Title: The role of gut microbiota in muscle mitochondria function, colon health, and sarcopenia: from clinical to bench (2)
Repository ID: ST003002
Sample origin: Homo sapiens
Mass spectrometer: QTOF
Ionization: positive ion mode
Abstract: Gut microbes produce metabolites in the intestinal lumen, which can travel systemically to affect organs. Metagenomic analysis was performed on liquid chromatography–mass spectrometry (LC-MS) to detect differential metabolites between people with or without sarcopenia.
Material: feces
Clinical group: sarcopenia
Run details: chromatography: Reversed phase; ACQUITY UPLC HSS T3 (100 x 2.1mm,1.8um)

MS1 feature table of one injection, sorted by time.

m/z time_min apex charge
310.128 2.68 3.1e2 -
343.165 2.69 9.0e2 -
309.010 2.69 4.0e2 -
339.191 2.69 4.0e2 -
97.065 2.69 3.4e2 -
295.117 2.69 3.1e2 -
222.171 2.71 7.9e2 -
157.974 2.71 3.2e2 -
423.294 2.72 1.6e3 -
343.128 2.72 6.7e2 -
311.113 2.72 3.6e2 -
249.160 2.72 2.8e2 -
197.127 2.73 1.0e3 -
328.187 2.73 3.9e2 -
291.087 2.73 3.3e2 -
314.175 2.73 1.6e3 1
286.249 2.73 7.7e2 -
323.122 2.73 5.4e2 -
169.080 2.73 5.2e2 -
123.044 2.73 4.8e2 -
268.162 2.74 1.2e3 -
485.126 2.74 7.3e2 -
306.217 2.74 6.3e2 -
371.265 2.74 5.8e2 -
151.075 2.74 5.7e2 -
297.095 2.74 5.7e2 -
393.246 2.74 4.3e2 -
235.144 2.74 3.4e2 -
179.070 2.74 3.2e2 -
260.103 2.75 7.3e2 -
300.094 2.75 6.0e2 -
95.086 2.75 3.8e2 -
155.107 2.75 3.8e2 -
237.074 2.75 3.4e2 -
152.034 2.76 7.2e2 -
323.160 2.76 7.1e2 -
234.149 2.76 4.9e2 -
180.066 2.76 4.6e2 -
120.081 2.77 4.9e2 -
250.144 2.77 3.2e2 -
